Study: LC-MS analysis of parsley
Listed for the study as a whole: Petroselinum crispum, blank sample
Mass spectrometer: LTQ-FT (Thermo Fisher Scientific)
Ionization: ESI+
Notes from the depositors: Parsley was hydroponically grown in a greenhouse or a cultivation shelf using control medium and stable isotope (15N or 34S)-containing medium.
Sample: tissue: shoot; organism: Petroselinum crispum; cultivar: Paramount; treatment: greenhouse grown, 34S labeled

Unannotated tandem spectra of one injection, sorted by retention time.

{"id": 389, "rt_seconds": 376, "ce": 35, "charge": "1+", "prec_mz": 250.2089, "ms2": [[232.9718,20],[232.0114,35],[208.9053,79],[203.9825,17],[174.0236,100],[172.8914,32],[136.1002,11],[116.8405,11],[115.9650,18],[115.1018,13]]}

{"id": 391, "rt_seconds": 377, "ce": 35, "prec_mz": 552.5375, "ms2": [[521.8401,100],[520.3347,65],[506.7132,49],[466.0695,76],[464.8294,38],[456.3300,49],[445.1113,84],[371.1562,83]]}

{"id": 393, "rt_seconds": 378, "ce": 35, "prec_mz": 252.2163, "ms2": [[234.8776,10],[233.9934,21],[224.1269,5],[210.9523,36],[207.0168,100],[206.0353,3],[173.9155,2],[171.9424,4],[151.0569,9]]}

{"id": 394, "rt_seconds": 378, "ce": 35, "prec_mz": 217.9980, "ms2": [[203.0397,10],[202.0447,60],[201.0067,11],[199.9793,93],[199.2312,40],[189.9944,14],[176.8191,100],[173.9482,21],[173.0724,15],[172.0766,60]]}

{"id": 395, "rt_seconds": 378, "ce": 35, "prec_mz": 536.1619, "ms2": [[520.0988,15],[518.8378,100],[511.7260,3],[502.8611,51],[489.6790,6],[423.7621,15],[299.1832,4],[281.1664,72],[263.2416,3],[206.8126,2]]}

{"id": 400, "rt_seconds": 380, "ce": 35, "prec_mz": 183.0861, "ms2": [[165.0642,16],[146.9420,8],[141.8726,100]]}

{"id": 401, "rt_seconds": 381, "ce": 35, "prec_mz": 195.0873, "ms2": [[177.0460,15],[167.1293,3],[151.0586,5],[149.0511,3],[137.9177,100],[133.0984,10],[109.9390,2],[88.9886,12]]}

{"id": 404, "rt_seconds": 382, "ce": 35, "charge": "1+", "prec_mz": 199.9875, "ms2": [[181.9924,3],[158.8865,100]]}

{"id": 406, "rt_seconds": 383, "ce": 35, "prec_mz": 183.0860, "ms2": [[165.0320,16],[147.0116,8],[141.8535,100]]}

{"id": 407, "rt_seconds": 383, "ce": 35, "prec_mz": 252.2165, "ms2": [[238.0874,3],[235.0337,9],[234.0129,25],[224.1057,3],[210.8958,27],[207.1113,100],[192.9165,4],[175.8539,3],[171.9209,3],[151.0586,9]]}

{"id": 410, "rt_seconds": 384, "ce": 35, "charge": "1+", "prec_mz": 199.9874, "ms2": [[181.9638,4],[158.8494,100]]}

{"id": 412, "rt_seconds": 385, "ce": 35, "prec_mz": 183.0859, "ms2": [[165.0617,17],[147.0128,9],[141.8649,100]]}

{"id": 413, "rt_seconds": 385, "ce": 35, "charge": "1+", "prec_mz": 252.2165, "ms2": [[234.8487,3],[234.0172,13],[224.1522,3],[210.9855,22],[207.0785,100],[171.8756,4],[151.0483,11],[117.8638,3]]}

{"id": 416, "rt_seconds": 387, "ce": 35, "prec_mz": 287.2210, "ms2": [[270.0852,12],[269.1978,42],[259.0811,18],[245.9623,18],[229.0865,10],[225.0461,21],[222.9521,20],[202.9827,100],[174.9227,19],[124.9572,14]]}

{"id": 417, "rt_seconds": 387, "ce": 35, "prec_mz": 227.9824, "ms2": [[210.1067,5],[209.2023,2],[191.1723,2],[186.8353,100]]}

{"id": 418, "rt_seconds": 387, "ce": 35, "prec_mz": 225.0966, "ms2": [[209.0701,15],[208.1315,15],[207.0690,100],[196.9727,8],[183.9628,89],[182.8018,20],[181.1035,8],[178.9486,9],[146.9533,16],[104.9154,13]]}

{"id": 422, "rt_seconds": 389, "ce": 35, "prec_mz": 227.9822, "ms2": [[211.1300,2],[210.1838,2],[193.1106,2],[186.9087,100]]}

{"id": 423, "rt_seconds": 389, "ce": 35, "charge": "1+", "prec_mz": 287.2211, "ms2": [[269.1774,41],[259.0296,18],[245.8942,23],[241.1212,16],[224.9405,32],[222.9418,13],[203.0622,100],[201.2180,12],[174.9953,17],[160.9296,12]]}

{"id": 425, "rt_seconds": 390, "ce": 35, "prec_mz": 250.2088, "ms2": [[233.1571,19],[232.0100,38],[208.9702,77],[207.1086,13],[204.9857,13],[204.0685,32],[179.9953,25],[174.0659,100],[172.9400,35],[116.0424,25]]}

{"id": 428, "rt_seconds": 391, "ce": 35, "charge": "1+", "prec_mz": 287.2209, "ms2": [[269.1666,72],[259.1389,23],[246.0537,32],[245.2738,18],[241.0254,26],[225.0003,27],[222.8846,20],[203.0942,100],[198.9121,14],[174.9615,31]]}

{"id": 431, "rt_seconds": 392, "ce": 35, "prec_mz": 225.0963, "ms2": [[209.0774,22],[208.0908,23],[206.9455,100],[201.8482,16],[189.0960,17],[183.9690,77],[183.0981,29],[179.0194,16],[146.9486,24],[104.9494,10]]}

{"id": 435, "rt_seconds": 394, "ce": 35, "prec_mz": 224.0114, "ms2": [[208.1201,7],[207.0987,43],[206.0218,9],[200.8158,5],[182.8560,100],[178.1723,3],[153.1652,3]]}

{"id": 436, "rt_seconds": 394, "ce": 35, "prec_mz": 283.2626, "ms2": [[265.1128,100],[247.2976,39],[242.0648,13],[241.2645,13],[236.9768,40],[177.0423,28],[149.1136,16],[135.0698,13],[132.9610,15],[109.0140,11]]}

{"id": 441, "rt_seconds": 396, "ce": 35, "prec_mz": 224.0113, "ms2": [[208.0278,7],[207.0817,30],[206.0561,10],[205.0680,3],[200.7601,7],[193.1858,3],[182.9239,100],[178.0050,5],[176.9604,2],[164.8683,4]]}

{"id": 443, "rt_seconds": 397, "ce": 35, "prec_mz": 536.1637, "ms2": [[520.6285,3],[519.1386,83],[518.4951,41],[502.9139,46],[423.8609,20],[341.2516,3],[298.0359,7],[281.1738,100],[267.0729,4],[221.0284,3]]}

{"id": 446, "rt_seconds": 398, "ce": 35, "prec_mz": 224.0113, "ms2": [[208.0526,9],[207.0594,35],[206.1084,8],[200.8733,7],[195.1583,3],[182.9094,100],[179.9483,2],[178.1180,4],[163.8426,2],[151.9115,4]]}

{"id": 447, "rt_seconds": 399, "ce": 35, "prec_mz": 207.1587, "ms2": [[189.0637,44],[179.0279,8],[165.9131,4],[161.0783,5],[150.9744,100],[146.9456,9],[145.0463,32],[132.9750,57],[128.9737,8],[88.9702,19]]}

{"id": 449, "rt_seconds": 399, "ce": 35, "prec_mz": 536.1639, "ms2": [[520.2450,22],[518.9873,69],[518.2816,10],[502.9996,38],[502.3353,5],[463.0777,3],[424.0187,11],[311.9350,4],[282.2469,3],[281.1829,100]]}

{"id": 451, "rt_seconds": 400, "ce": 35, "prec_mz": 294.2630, "ms2": [[276.0213,4],[252.8856,2],[249.0215,100]]}

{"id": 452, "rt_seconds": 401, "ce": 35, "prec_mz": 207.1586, "ms2": [[189.0572,36],[179.0588,4],[176.1509,6],[160.9973,4],[151.0431,100],[146.9880,7],[145.0339,25],[133.0456,46],[123.0159,3],[88.8772,21]]}
